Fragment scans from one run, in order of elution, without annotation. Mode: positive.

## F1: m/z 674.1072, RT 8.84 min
strong (>30%): 670.4573 670.9565 674.1055
medium (5-30%): 117.0913 133.0849 139.0339 157.1174 188.1054 233.1741 291.2245 352.2440 371.2434 381.2212 389.2471 393.2147 395.2475 433.2758 447.2954 484.2873 491.3162 505.3401 535.3458 565.3470 615.7386 663.3246 671.4547 671.7606 671.9484

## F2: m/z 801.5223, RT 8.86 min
strong (>30%): 801.5200
medium (5-30%): 115.0740 117.0899 420.2237
weak (<5%): 104.0446 150.0416 172.0923 175.1374 189.1163 233.1730 244.1599 304.1408 331.2048 361.1790 389.2466 447.2904 461.2822 474.3012 477.2643 505.3400 535.2972 651.3905 652.3863 709.4235 768.4753 772.5272 773.0233 796.5477

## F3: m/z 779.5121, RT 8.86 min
strong (>30%): 779.5090
medium (5-30%): 103.0380 117.0893
weak (<5%): 99.0799 108.0843 115.0738 175.1311 215.1419 233.1758 291.2127 299.1448 313.1940 331.2028 375.1909 389.2491 433.2383 434.2469 447.2911 448.2825 491.2817 492.2807 549.3223 607.3541 621.4088 665.4047 724.4489 750.5196 753.4847

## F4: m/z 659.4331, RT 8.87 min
strong (>30%): 659.4236
medium (5-30%): 101.0991 115.0733 133.0887 175.1310 313.2027 331.2074 344.1729 359.2053 389.2500 390.2533 407.2219 433.7482 435.2444 445.2649 447.2891 454.2684 477.2901 479.2654 505.3253 526.2858 563.3631 564.3657 600.8677 607.3948 621.4108 653.4692 657.0743

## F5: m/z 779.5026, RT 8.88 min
strong (>30%): 779.5018
medium (5-30%): 117.0883 175.1304
weak (<5%): 88.0447 103.0365 108.0834 115.0746 157.1170 176.1277 233.1691 371.2378 375.1912 376.1951 389.2505 429.2764 433.2358 473.2697 491.2684 506.3290 550.3144 608.3641 665.3936 666.3972 722.1283 723.4375 750.4974 752.0139 777.1403

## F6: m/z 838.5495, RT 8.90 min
strong (>30%): 838.5474
medium (5-30%): 117.0887 151.0817 233.1734 447.2840 505.3300 726.4624
weak (<5%): 99.0769 115.0748 157.1153 175.1316 233.1367 283.1704 313.1951 331.2058 373.2303 375.1916 377.2065 387.2335 389.2425 468.3071 552.3264 563.3656 665.3939 667.4351 725.4569 783.4885 784.4958

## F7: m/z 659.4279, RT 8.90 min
strong (>30%): 117.0877 659.4200
medium (5-30%): 87.0422 90.0633 99.0775 108.0842 115.0752 133.0811 144.0814 177.1118 255.1542 309.1861 329.1884 331.2104 363.1942 387.2214 389.2396 447.2888 455.2591 463.2414 481.2518 505.3280 525.2668 563.3645 583.3129 600.8871 635.0418 641.3580

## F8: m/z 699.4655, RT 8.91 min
strong (>30%): 699.4663
medium (5-30%): 447.2851
weak (<5%): 99.0798 108.0821 115.0726 117.0882 133.0833 175.1301 215.1475 233.1722 313.1898 314.2030 331.2049 353.2575 389.2426 429.2653 435.2472 445.2767 448.2871 491.2794 503.3143 505.3260 547.3619 563.3687 579.8522 621.4086 622.3999 679.4534

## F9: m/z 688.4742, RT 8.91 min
strong (>30%): 117.0886 313.1947 331.2022 389.2429 447.2826 505.3263 563.3674 564.3806 621.4086 679.4500
medium (5-30%): 103.0378 108.0845 115.0733 133.0831 157.1210 175.1300 233.1737 255.1500 371.2373 390.2468 445.2662 448.2923 449.2929 506.3282 545.3556 562.3536 680.4495 686.4456

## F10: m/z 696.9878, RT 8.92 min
strong (>30%): 87.0442 99.0798 103.0358 117.0883 131.0690 137.1039 157.0988 157.1215 175.1298 215.1430 233.1694 331.2000 389.2434 447.2860 490.2929 505.3273 563.3663 621.4125 679.4537 693.7656
medium (5-30%): 332.2065 371.2354 438.2343 445.2719 448.2906 506.3357 535.3394 680.4749

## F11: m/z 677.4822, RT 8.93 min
strong (>30%): 115.0739 117.0894 175.1306 674.0875 674.4289 674.7606
medium (5-30%): 87.0429 97.0616 108.0843 144.0749 147.0633 151.0611 157.1209 176.1373 180.0913 233.1717 255.1537 305.1520 329.1880 367.2619 389.2439 425.3038 476.3050 541.3073 549.3484 659.7530 675.0997 675.4471

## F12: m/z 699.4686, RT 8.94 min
strong (>30%): 699.4676
weak (<5%): 103.0383 115.0768 117.0887 133.0822 157.1030 175.1306 221.1333 233.1748 305.1499 313.1965 331.2056 332.2159 359.2283 371.2359 387.2278 389.2450 396.2388 447.2861 448.2844 469.2819 505.3301 563.3636 621.4100 622.4097 679.4456 680.4585 697.4117

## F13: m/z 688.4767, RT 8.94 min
strong (>30%): 117.0895 175.1297 233.1696 313.1969 331.2070 389.2476 447.2865 448.2882 505.3256 506.3326 563.3671 621.4086 679.4485
medium (5-30%): 97.0630 115.0758 157.1206 176.1362 186.1195 197.1151 244.1656 255.1524 390.2469 391.2349 429.2823 445.2697 503.3130 561.3483 622.4161

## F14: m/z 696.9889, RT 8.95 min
strong (>30%): 102.0663 115.0731 117.0901 157.1228 175.1303 177.1109 313.1935 331.2001 371.2322 389.2470 447.2871 505.3245 506.3408 563.3666 621.4072 679.4539 693.4269 693.7808 694.1140 695.4448
medium (5-30%): 133.0842 233.1710 391.2227 429.2782 448.2882 503.3147 564.3887 680.4515

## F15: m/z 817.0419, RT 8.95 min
strong (>30%): 817.0413
medium (5-30%): 103.0371 115.0723 117.0884 133.0837 157.1190 175.1302 177.1065 191.1283 195.1054 231.1172 239.1432 255.1558 291.2175 321.2381 375.2082 391.2307 392.2245 419.2278 421.2371 433.2286 508.3091 535.3379 565.3489 622.4190 665.4046 709.4161 815.5164

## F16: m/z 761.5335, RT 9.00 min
strong (>30%): 117.0898 175.1340 233.1773 593.3862 621.4155 651.4297 758.0030 758.5054 759.0067
medium (5-30%): 99.0823 108.0865 115.0755 157.1198 319.1868 331.2144 339.2398 361.2224 389.2522 419.2638 447.2910 477.3049 505.3287 535.3530 536.3459 563.3902 709.4781 757.4962 759.5110

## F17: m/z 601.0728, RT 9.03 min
strong (>30%): 87.0437 97.0653 99.0821 117.0887 166.0899 175.1353 233.1735 338.2457 349.1874 351.1932 361.2031 387.2342 389.2502 396.2349 421.2309 421.2596 447.2949 448.2945 505.3371 507.3195 535.3090 563.3776 581.3548 598.9174
medium (5-30%): 111.0712 131.0942 481.3106 489.7517

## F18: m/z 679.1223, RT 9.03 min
strong (>30%): 89.0595 115.0747 117.0912 133.0849 175.0963 175.1337 177.0317 177.1143 297.1945 327.2065 338.6977 347.2091 351.2495 374.2340 396.7434 483.7867 491.3179 567.3574 605.3602 621.4274 636.3813
medium (5-30%): 328.2110 405.2377 432.7717 461.7902 509.2886 533.3277 655.3821

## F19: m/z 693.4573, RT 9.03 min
strong (>30%): 693.4536
medium (5-30%): 89.0637 115.0747 117.0917 133.0854 144.0809 177.1138 233.1722 330.2066 349.1858 361.2166 389.2552 397.7300 433.2823 437.2345 440.2545 445.2661 461.2766 463.2570 491.3210 503.3167 506.2962 520.3107 525.2925 584.3472 593.3552 627.3495 690.0550

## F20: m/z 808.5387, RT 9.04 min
strong (>30%): 808.5358
weak (<5%): 87.0426 99.0817 108.0829 117.0550 117.0893 157.1224 175.1344 186.1268 206.1368 273.1880 313.2000 317.1515 357.1971 389.2493 433.2436 445.2851 447.2925 491.2912 549.3254 550.3354 564.3821 607.3829 621.4036 665.4128 723.4513 779.5273 781.4905

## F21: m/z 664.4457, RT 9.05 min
strong (>30%): 664.4374
medium (5-30%): 99.0786 108.0851 115.0745 117.0898 133.0875 221.1412 307.1710 347.2026 349.1785 377.2126 411.2595 421.2491 437.2372 447.2930 465.2710 475.2914 481.2667 491.3201 498.2768 503.3244 505.3380 527.8243 565.3583 611.3571 623.4105 639.3895 662.4228

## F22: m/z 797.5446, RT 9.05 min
strong (>30%): 103.0377 115.0765 117.0903 133.0849 161.0786 175.1354 233.1790 237.1389 375.2001 389.2531 433.2432 491.2850 492.2987 549.3204 607.3702 665.4125 723.4558 794.5413 795.0456 795.5338
medium (5-30%): 87.0429 157.1233 299.1482 331.2132 357.1805 445.2658 782.4915 794.0360

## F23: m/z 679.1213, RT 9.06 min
strong (>30%): 679.1113
medium (5-30%): 97.0666 108.0847 115.0760 117.0909 118.0950 175.1359 177.1163 195.1167 221.1355 351.2516 363.2034 411.2541 433.2604 447.2901 455.7793 481.2645 534.3390 539.3042 542.8325 547.3392 569.3599 583.3333 600.3843 621.4081 623.4020 651.4251 677.4763

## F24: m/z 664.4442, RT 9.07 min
strong (>30%): 664.4363
medium (5-30%): 87.0443 108.0853 115.0759 117.0921 157.1222 172.0936 175.1353 176.1377 177.1129 210.0487 313.2108 331.2077 345.2038 375.2405 421.2418 435.2544 447.2938 450.2743 478.2878 481.2606 491.3141 549.3519 552.3438 585.3530 597.3333 597.3959 649.9979

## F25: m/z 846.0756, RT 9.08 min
strong (>30%): 846.0712
medium (5-30%): 99.0812 108.0834 117.0901 175.1342 177.1115 186.1236 565.3546
weak (<5%): 55.0047 131.0689 232.1277 233.1762 275.1471 333.1899 389.2510 447.2923 505.3308 506.3387 507.3205 519.2644 563.3719 564.3758 624.4050 665.4431 679.4654 681.4443 843.6240 844.5272

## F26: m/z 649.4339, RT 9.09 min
strong (>30%): 89.0602 103.0373 108.0848 115.0740 117.0896 133.0873 175.1557 177.1113 195.1451 233.1706 304.1779 349.1848 371.2377 388.7531 389.2488 405.2498 411.2559 419.2547 446.2698 447.2963 480.2811 492.2906 505.3214 506.3352 607.4031 637.4158 640.3836 647.4382

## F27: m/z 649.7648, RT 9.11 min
strong (>30%): 649.7568
medium (5-30%): 87.0427 103.0369 116.0786 117.0916 133.0864 144.0745 175.1286 177.1135 233.1759 313.1977 331.2086 349.1820 363.1983 367.2254 382.2239 389.2519 393.2025 421.2381 491.3166 493.3001 495.2788 497.3034 509.2877 521.3240 553.3177 611.3503 641.3650

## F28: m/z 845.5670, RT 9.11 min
strong (>30%): 845.5660
medium (5-30%): 115.0742 117.0897 157.1191 391.2252 623.4053
weak (<5%): 79.0522 89.0597 101.0965 175.1332 216.1292 233.1756 291.2219 389.2482 419.2237 447.2860 505.3316 507.3061 561.3549 563.3748 564.8303 622.4232 679.4650 681.4350 739.4741 773.4506 798.5268 842.9311

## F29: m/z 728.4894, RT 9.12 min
strong (>30%): 728.4899
medium (5-30%): 447.2867
weak (<5%): 99.0792 108.0844 115.0758 117.0903 133.0843 157.1213 175.1310 186.1241 233.1718 313.1938 331.2000 389.2452 390.2510 445.2685 448.2898 505.3309 506.3215 545.3606 563.3702 564.3755 621.4155 623.3902 679.4510 697.4305 709.4736 726.7773

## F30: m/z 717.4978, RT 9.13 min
strong (>30%): 115.0725 117.0897 157.1193 175.1307 186.1221 233.1702 313.1971 331.2055 389.2460 447.2871 505.3314 506.3332 563.3709 564.3669 621.4104 679.4512
medium (5-30%): 87.0425 133.0853 177.1109 255.1559 390.2498 448.2914 487.3200 503.3111 541.3339 545.3594 561.3531 680.4579

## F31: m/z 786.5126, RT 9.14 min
strong (>30%): 786.5120
medium (5-30%): 115.0728 117.0880 157.1216 175.1323 389.2063 389.2466 447.2828 505.3259 563.3739 709.4573 758.0056
weak (<5%): 117.0533 186.1246 233.1363 233.1695 234.1759 331.2047 371.2297 429.2415 535.3329 607.3790 621.3709 621.4166 742.4827 757.5103 758.4996 767.5029

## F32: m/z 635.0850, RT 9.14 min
strong (>30%): 635.0763
medium (5-30%): 87.0418 97.0641 99.0796 101.0568 108.0821 117.0891 133.0850 175.1327 233.1681 255.1554 331.2088 349.1775 351.2207 360.2018 371.2282 389.2440 407.2221 417.2302 425.2376 433.2667 447.2821 483.3032 505.3269 525.3404 568.3306 581.3443 621.4075

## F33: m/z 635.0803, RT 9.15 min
strong (>30%): 635.0745
medium (5-30%): 89.0586 99.0808 115.0733 117.0885 118.0950 133.0834 147.1010 175.1289 195.1116 233.1709 289.1609 350.1788 375.2352 389.2453 418.2460 448.2832 451.2393 465.2643 487.3189 505.3174 523.3069 534.8434 564.3674 567.3193 583.3708 595.3716 625.3690

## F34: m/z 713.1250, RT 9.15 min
strong (>30%): 713.1224
medium (5-30%): 79.0637 99.0794 115.0740 117.0877 133.0830 144.0731 157.1221 233.1685 239.1381 305.1490 371.2292 381.2262 389.2426 393.2031 405.2487 421.2393 425.2634 432.2563 437.2314 447.2862 449.2571 505.3275 535.3344 563.3624 593.3753 621.4102 653.4350

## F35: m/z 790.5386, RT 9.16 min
strong (>30%): 117.0883 419.2547 477.2966 651.4142 786.5079 787.0078 787.5117 788.0164
medium (5-30%): 99.0785 108.0850 115.0731 137.1037 157.1057 175.1300 186.1231 233.1712 313.1897 389.2449 393.2064 433.2665 447.2832 505.3248 506.3211 535.3339 593.3765 709.4596 767.4969 787.6536

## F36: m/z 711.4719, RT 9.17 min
strong (>30%): 87.0428 99.0770 100.0827 115.0715 117.0891 133.0839 144.0751 151.0616 175.1318 178.1100 210.1145 217.1039 221.1324 233.1711 255.1542 396.2307 404.2357 407.2215 417.7487 421.2266 447.2860 535.3207 578.3434 579.3629 581.3363 609.3773 653.4022 695.4407

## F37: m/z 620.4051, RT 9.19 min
strong (>30%): 393.9636 477.9795 539.9964 558.0057 620.3985
medium (5-30%): 99.0772 117.0879 157.1199 204.9735 269.9348 274.9298 288.9216 289.9383 311.9448 331.9482 333.9507 349.1796 351.9525 353.9500 389.2414 413.9680 415.9671 447.2803 455.9805 475.9869 505.3225 523.3036 540.9963

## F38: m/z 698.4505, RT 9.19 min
strong (>30%): 698.4451
medium (5-30%): 99.0787 115.0732 117.0870 133.0838 177.1115 261.1246 267.1678 363.1912 367.2112 382.2176 391.2236 405.2425 417.2430 424.7622 432.2482 447.3042 469.7738 509.2840 521.3247 523.2993 535.3268 595.3612 607.3594 619.4268 639.4056 667.4227 695.4340

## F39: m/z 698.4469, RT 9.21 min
strong (>30%): 698.4465
medium (5-30%): 117.0882 133.0821 157.1199 175.1279 177.1091 447.2823 461.2806 567.3236 578.3591 637.4058
weak (<5%): 124.0765 144.0762 368.6960 380.2325 389.2261 393.2091 396.2309 400.2552 410.2461 418.2426 431.2709 440.2496 477.3006 579.3586 635.3808 651.4227 696.7491

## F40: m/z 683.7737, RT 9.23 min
strong (>30%): 683.7694
medium (5-30%): 89.0590 117.0888 133.0836 144.0757 157.1190 175.1283 177.1070 319.1618 323.1900 349.1817 361.1909 374.2208 389.2412 402.2435 405.2443 439.2747 440.2586 446.2657 447.2740 449.2670 476.2847 477.3029 505.3251 595.3637 651.4358 655.3760
weak (<5%): 403.7516

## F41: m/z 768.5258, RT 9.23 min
strong (>30%): 115.0740 117.0884 175.1285 233.1729 389.2451 433.2653 447.2832 506.3309 549.3508 621.4062 665.4347 723.4788 765.0089 765.4878
medium (5-30%): 99.0797 166.0870 186.1207 326.2311 375.2271 448.2855 491.3070 505.3225 563.3635 607.3886 608.4010 637.4100 680.4618 766.8186

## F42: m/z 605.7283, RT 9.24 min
strong (>30%): 605.7213
medium (5-30%): 99.0765 115.0762 117.0558 117.0896 132.9824 133.0838 177.1129 305.1519 313.1891 316.1749 331.2042 374.2264 387.2228 389.2411 403.2345 404.2383 433.2356 447.2926 448.2916 493.2920 505.2750 505.3297 519.3252 549.3303 551.3342 595.3532 603.3990

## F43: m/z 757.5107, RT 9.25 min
strong (>30%): 757.5050
medium (5-30%): 99.0786 117.0874 133.0837 175.1293 505.3253
weak (<5%): 89.0570 115.0746 157.1180 178.1089 186.1217 233.1698 331.2024 349.1765 389.2467 393.2015 421.2311 429.2754 446.2664 447.2815 561.3406 563.3651 622.4071 679.4464 680.4508 697.4245 739.4736 755.4522

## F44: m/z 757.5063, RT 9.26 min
strong (>30%): 757.5056
medium (5-30%): 389.2401 447.2854
weak (<5%): 99.0792 108.0832 115.0723 117.0895 133.0844 157.1197 175.1307 186.1197 215.1421 233.1707 331.1971 371.2334 390.2437 405.2412 448.2873 503.3061 505.3232 506.3275 563.3652 564.3682 621.4046 679.4468 738.4765 739.4652 755.4695

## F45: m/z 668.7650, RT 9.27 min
strong (>30%): 668.7598
medium (5-30%): 87.0428 117.0872 124.0770 151.0792 157.1174 175.1302 177.1092 233.1707 349.1764 371.2436 389.2445 433.2730 435.2459 437.2257 447.2773 461.7821 491.3111 505.3174 507.3027 534.8279 551.3256 563.3591 568.3248 579.3602 611.3442 619.4011 623.3784

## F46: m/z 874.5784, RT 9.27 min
strong (>30%): 874.5750
medium (5-30%): 117.0898 175.1288 739.4730
weak (<5%): 99.0784 115.0730 157.1189 166.1291 177.1120 215.1393 233.1710 244.1635 313.1888 371.2372 389.2462 491.3096 505.3271 507.3010 545.3559 563.3692 579.3643 603.3979 621.4012 623.3851 757.5064 795.5367 855.5505 872.8333

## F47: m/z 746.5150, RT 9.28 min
strong (>30%): 99.0775 108.0830 117.0893 157.1195 175.1312 233.1713 313.1937 331.2043 389.2456 447.2856 505.3261 563.3686 621.4084 679.4473 737.4886
medium (5-30%): 87.0417 115.0747 133.0849 144.0744 186.1212 255.1554 371.2342 387.2317 390.2495 448.2884 506.3288 564.3731 738.4914

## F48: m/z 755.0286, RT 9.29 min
strong (>30%): 117.0883 175.1303 233.1709 313.1924 389.2433 447.2845 505.3287 563.3670 621.4114 679.4461 737.4902
medium (5-30%): 115.0735 133.0827 177.1171 186.1212 188.1001 215.1443 291.2141 331.2032 445.2704 448.2906 503.3135 506.3307 564.3730 619.3931 622.4089 661.4474 677.4380

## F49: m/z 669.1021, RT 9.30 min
strong (>30%): 669.0961
medium (5-30%): 117.0882 133.0850 175.1295 291.2087 313.1938 389.2447 393.2053 431.2649 437.2279 447.2858 451.2534 495.2699 505.3232 563.3802 567.3357 614.3804 621.4161 625.3698
weak (<5%): 103.0381 115.0733 186.1224 197.1103 331.2061 371.2275 476.2834 622.4089 667.4007

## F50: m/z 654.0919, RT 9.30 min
strong (>30%): 654.0878
medium (5-30%): 99.0797 108.0804 115.0759 117.0891 133.0830 137.1023 175.1324 191.1221 197.1132 261.1237 377.2086 389.2469 393.1980 395.2423 418.2553 425.2498 439.2689 447.2823 477.2862 489.3127 491.3073 505.3219 509.2842 563.3622 579.3685 621.4063 639.3851

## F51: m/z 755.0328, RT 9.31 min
strong (>30%): 99.0798 115.0742 117.0894 175.1313 186.1220 233.1731 255.1518 331.2063 389.2482 390.2510 447.2869 448.2868 505.3303 563.3696 621.4141 679.4520
medium (5-30%): 137.1076 215.1449 302.2078 313.1976 429.2729 446.2773 506.3359 564.3754 695.4210 732.4703 737.4979 738.5022

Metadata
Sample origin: Mus musculus
Mass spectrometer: maXis
Sample: method: C18 reverse phase, positive ESI LC-MS/MS; material: feces; treatment: drinking water only (control); time: day after treatment: d12; treatment stage: Post-treatment
Keywords: Metabolomics
